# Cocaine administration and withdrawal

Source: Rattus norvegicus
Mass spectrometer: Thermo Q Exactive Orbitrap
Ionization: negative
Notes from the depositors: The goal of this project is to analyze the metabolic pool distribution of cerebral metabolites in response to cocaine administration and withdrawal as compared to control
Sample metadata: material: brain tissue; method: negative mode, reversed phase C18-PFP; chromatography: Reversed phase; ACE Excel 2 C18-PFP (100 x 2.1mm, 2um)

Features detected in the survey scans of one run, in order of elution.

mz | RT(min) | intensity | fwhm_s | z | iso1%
978.4 | 5.17 | 1.1e4 | 2 | - | -
381.3 | 5.17 | 1.0e4 | 3 | - | -
510.4 | 5.17 | 7.8e3 | 2 | - | -
123.0 | 5.17 | 6.7e3 | 3 | - | -
507.3 | 5.17 | 6.5e3 | 13 | - | -
583.1 | 5.17 | 6.0e3 | 5 | - | -
237.1 | 5.18 | 2.4e4 | 2 | - | -
705.2 | 5.18 | 2.3e4 | 2 | 1 | 52
861.4 | 5.18 | 2.2e4 | 2 | - | -
811.0 | 5.18 | 1.4e4 | 2 | - | -
727.1 | 5.18 | 1.4e4 | 2 | 1 | 55
766.3 | 5.18 | 1.3e4 | 2 | - | -
385.3 | 5.18 | 1.2e4 | 4 | - | -
762.9 | 5.18 | 1.2e4 | 1 | - | -
960.5 | 5.18 | 9.5e3 | 3 | - | -
362.7 | 5.18 | 9.2e3 | 2 | - | -
428.3 | 5.18 | 8.2e3 | 3 | - | -
853.6 | 5.18 | 6.8e3 | 2 | - | -
513.4 | 5.18 | 6.5e3 | 10 | - | -
708.8 | 5.18 | 5.6e3 | 4 | - | -
910.7 | 5.18 | 5.3e3 | 4 | - | -
263.2 | 5.19 | 2.3e4 | 2 | - | -
340.3 | 5.19 | 1.3e4 | 5 | - | -
417.2 | 5.19 | 1.2e4 | 9 | - | -
429.1 | 5.19 | 1.1e4 | 2 | - | -
632.2 | 5.19 | 8.7e3 | 2 | - | -
418.3 | 5.19 | 8.6e3 | 15 | - | -
530.3 | 5.19 | 7.1e3 | 9 | - | -
971.1 | 5.19 | 6.9e3 | 5 | 1 | 92
923.8 | 5.19 | 6.4e3 | 4 | - | -
651.0 | 5.19 | 6.2e3 | 3 | - | -
483.3 | 5.19 | 6.1e3 | 6 | - | -
285.3 | 5.19 | 3.7e4 | 3 | - | -
370.3 | 5.19 | 1.4e4 | 2 | - | -
321.3 | 5.19 | 1.1e4 | 5 | - | -
942.3 | 5.19 | 9.9e3 | 3 | - | -
926.5 | 5.19 | 8.8e3 | 5 | - | -
384.3 | 5.19 | 8.4e3 | 4 | - | -
673.0 | 5.19 | 8.1e3 | 2 | - | -
967.1 | 5.19 | 7.2e3 | 2 | - | -
438.3 | 5.19 | 6.9e3 | 2 | - | -
840.0 | 5.19 | 6.6e3 | 2 | - | -
590.5 | 5.19 | 6.3e3 | 3 | - | -
750.6 | 5.19 | 6.1e3 | 13 | - | -
949.6 | 5.20 | 2.5e4 | 2 | - | -
856.9 | 5.20 | 1.4e4 | 4 | - | -
198.1 | 5.20 | 9.3e3 | 3 | - | -
648.9 | 5.20 | 8.9e3 | 6 | - | -
541.2 | 5.20 | 6.9e3 | 5 | - | -
277.3 | 5.21 | 2.7e4 | 2 | - | -
387.1 | 5.21 | 2.4e4 | 2 | 1 | 32
832.4 | 5.21 | 1.9e4 | 8 | - | -
562.8 | 5.21 | 1.8e4 | 2 | - | -
463.3 | 5.21 | 1.2e4 | 2 | - | -
101.0 | 5.21 | 1.0e4 | 3 | - | -
315.2 | 5.21 | 1.0e4 | 3 | - | -
383.4 | 5.21 | 9.7e3 | 6 | - | -
972.9 | 5.21 | 7.8e3 | 7 | - | -
624.7 | 5.21 | 6.3e3 | 2 | - | -
827.0 | 5.21 | 6.0e3 | 3 | - | -
87.0 | 5.21 | 5.8e3 | 8 | - | -
637.3 | 5.21 | 5.7e3 | 3 | - | -
848.5 | 5.21 | 5.7e3 | 4 | - | -
880.5 | 5.21 | 2.5e4 | 3 | - | -
461.3 | 5.21 | 2.0e4 | 2 | - | -
866.0 | 5.21 | 1.6e4 | 3 | - | -
243.3 | 5.21 | 1.3e4 | 4 | - | -
884.5 | 5.21 | 1.2e4 | 5 | - | -
404.3 | 5.21 | 1.0e4 | 2 | - | -
759.3 | 5.21 | 1.0e4 | 3 | - | -
925.7 | 5.21 | 9.3e3 | 3 | - | -
386.4 | 5.21 | 9.0e3 | 4 | - | -
992.3 | 5.21 | 9.0e3 | 4 | - | -
875.2 | 5.21 | 8.8e3 | 5 | 1 | 38
487.0 | 5.21 | 8.4e3 | 4 | - | -
873.5 | 5.21 | 7.3e3 | 3 | - | -
606.3 | 5.21 | 6.8e3 | 4 | - | -
739.5 | 5.21 | 6.2e3 | 9 | - | -
872.3 | 5.21 | 6.1e3 | 3 | - | -
173.0 | 5.21 | 5.9e3 | 4 | - | -
550.2 | 5.21 | 5.6e3 | 4 | - | -
261.2 | 5.22 | 3.6e4 | 2 | - | -
450.9 | 5.22 | 2.7e4 | 3 | - | -
863.8 | 5.22 | 2.0e4 | 5 | - | -
371.1 | 5.22 | 1.9e4 | 2 | 1 | 38
266.3 | 5.22 | 1.8e4 | 1 | - | -
403.2 | 5.22 | 1.7e4 | 3 | - | -
262.2 | 5.22 | 1.4e4 | 1 | - | -
307.2 | 5.22 | 1.4e4 | 3 | - | -
565.1 | 5.22 | 1.0e4 | 3 | - | -
874.1 | 5.22 | 7.9e3 | 3 | - | -
322.4 | 5.22 | 7.5e3 | 2 | - | -
909.6 | 5.22 | 6.5e3 | 2 | - | -
381.0 | 5.23 | 2.2e4 | 2 | - | -
373.2 | 5.23 | 1.6e4 | 4 | - | -
464.4 | 5.23 | 1.5e4 | 4 | - | -
908.0 | 5.23 | 1.4e4 | 3 | - | -
380.5 | 5.23 | 7.8e3 | 2 | - | -
455.3 | 5.23 | 7.7e3 | 3 | - | -
477.2 | 5.23 | 7.4e3 | 4 | - | -
